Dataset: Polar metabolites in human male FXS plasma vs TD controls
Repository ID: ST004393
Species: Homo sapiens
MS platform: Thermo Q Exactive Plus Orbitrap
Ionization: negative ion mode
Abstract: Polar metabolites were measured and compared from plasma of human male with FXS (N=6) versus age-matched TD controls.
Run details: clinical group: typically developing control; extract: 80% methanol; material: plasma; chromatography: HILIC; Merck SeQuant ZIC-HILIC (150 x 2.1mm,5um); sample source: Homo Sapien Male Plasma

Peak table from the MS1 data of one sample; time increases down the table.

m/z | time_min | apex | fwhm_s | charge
183.067 | 6.03 | 4.4e5 | 6 | -
190.073 | 6.03 | 4.2e5 | 30 | -
94.981 | 6.03 | 4.2e5 | 4 | -
116.024 | 6.03 | 3.9e5 | 17 | -
89.013 | 6.03 | 3.5e5 | 10 | -
228.089 | 6.03 | 3.5e5 | 3 | 1
201.077 | 6.03 | 3.3e5 | 41 | -
239.105 | 6.03 | 2.5e5 | 3 | -
203.093 | 6.03 | 2.3e5 | 24 | -
176.046 | 6.03 | 2.3e5 | 14 | -
142.040 | 6.03 | 2.2e5 | 24 | -
199.062 | 6.03 | 2.2e5 | 30 | -
230.104 | 6.03 | 2.0e5 | 3 | -
108.044 | 6.03 | 1.7e5 | 306 | -
224.094 | 6.03 | 1.7e5 | 3 | -
151.062 | 6.03 | 1.6e5 | 11 | -
147.055 | 6.03 | 1.6e5 | 11 | -
172.051 | 6.03 | 1.6e5 | 16 | -
149.035 | 6.03 | 1.5e5 | 19 | -
267.100 | 6.03 | 1.1e5 | 4 | -
246.100 | 6.03 | 1.1e5 | 10 | -
257.116 | 6.03 | 1.1e5 | 4 | -
244.084 | 6.03 | 1.1e5 | 4 | -
229.072 | 6.03 | 1.1e5 | 74 | -
240.100 | 6.03 | 1.0e5 | 4 | -
270.111 | 6.03 | 1.0e5 | 4 | -
99.044 | 6.03 | 1.0e5 | 68 | -
181.051 | 6.03 | 1.0e5 | 9 | -
282.112 | 6.03 | 9.1e4 | 4 | -
231.100 | 6.03 | 9.0e4 | 4 | -
95.060 | 6.03 | 8.6e4 | 13 | -
152.034 | 6.03 | 8.4e4 | 20 | -
258.100 | 6.03 | 8.0e4 | 24 | -
296.127 | 6.03 | 7.7e4 | 4 | -
250.085 | 6.03 | 7.6e4 | 4 | -
238.085 | 6.03 | 7.2e4 | 4 | -
130.050 | 6.06 | 2.7e5 | 26 | -
211.097 | 6.06 | 1.9e5 | 17 | -
102.018 | 6.06 | 1.5e5 | 14 | -
237.077 | 6.06 | 1.1e5 | 18 | -
114.027 | 6.08 | 1.3e5 | 9 | -
127.039 | 6.08 | 1.1e5 | 123 | -
99.007 | 6.11 | 2.7e5 | 43 | -
158.081 | 6.11 | 1.5e5 | 23 | -
232.084 | 6.11 | 1.4e5 | 7 | -
182.046 | 6.11 | 1.1e5 | 10 | -
215.093 | 6.11 | 1.1e5 | 10 | -
150.041 | 6.11 | 7.9e4 | 7 | -
172.949 | 6.11 | 7.8e4 | 10 | -
137.023 | 6.11 | 7.6e4 | 14 | -
178.072 | 6.11 | 7.0e4 | 17 | -
81.044 | 6.13 | 5.9e5 | 30 | -
97.028 | 6.13 | 3.9e5 | 78 | -
135.030 | 6.13 | 2.6e5 | 19 | -
222.098 | 6.13 | 1.7e5 | 13 | -
95.012 | 6.13 | 1.2e5 | 31 | -
126.027 | 6.13 | 8.7e4 | 29 | -
325.185 | 6.15 | 8.7e5 | 90 | 1
224.027 | 6.15 | 9.6e4 | 13 | -
100.003 | 6.15 | 9.4e4 | 11 | -
277.015 | 6.15 | 7.9e4 | 11 | -
265.148 | 6.16 | 3.1e5 | 94 | 1
80.964 | 6.18 | 7.1e5 | 94 | -
199.037 | 6.18 | 6.9e5 | 13 | -
301.006 | 6.18 | 6.9e5 | 15 | 1
297.153 | 6.18 | 3.8e5 | 86 | 1
157.061 | 6.18 | 3.4e5 | 14 | -
185.042 | 6.18 | 2.9e5 | 13 | -
139.006 | 6.18 | 2.9e5 | 78 | -
110.975 | 6.18 | 2.7e5 | 105 | -
201.034 | 6.18 | 2.3e5 | 13 | -
215.067 | 6.18 | 1.5e5 | 17 | -
241.038 | 6.18 | 1.4e5 | 14 | -
143.070 | 6.18 | 9.6e4 | 84 | -
161.008 | 6.18 | 9.4e4 | 16 | -
294.179 | 6.18 | 8.5e4 | 95 | -
139.039 | 6.18 | 7.6e4 | 6 | -
227.093 | 6.18 | 7.6e4 | 51 | -
293.115 | 6.18 | 7.5e4 | 17 | -
153.030 | 6.20 | 6.4e5 | 16 | -
71.012 | 6.20 | 4.9e5 | 31 | -
116.927 | 6.20 | 4.2e5 | 103 | -
339.200 | 6.20 | 3.7e5 | 87 | 1
83.013 | 6.20 | 2.7e5 | 54 | -
135.011 | 6.20 | 2.1e5 | 94 | -
157.025 | 6.20 | 2.1e5 | 11 | -
137.939 | 6.20 | 1.4e5 | 60 | -
163.051 | 6.20 | 1.4e5 | 14 | -
259.130 | 6.20 | 1.3e5 | 14 | -
209.066 | 6.20 | 1.3e5 | 10 | -
127.075 | 6.20 | 9.5e4 | 24 | -
234.933 | 6.20 | 8.4e4 | 4 | -
162.959 | 6.20 | 7.1e4 | 9 | -
144.995 | 6.20 | 7.1e4 | 10 | -
207.012 | 6.20 | 7.0e4 | 6 | -
146.081 | 6.23 | 8.5e5 | 7 | -
113.034 | 6.23 | 2.3e5 | 17 | -
163.069 | 6.23 | 2.0e5 | 10 | -
165.041 | 6.23 | 1.0e5 | 27 | -
168.049 | 6.23 | 9.3e4 | 11 | -
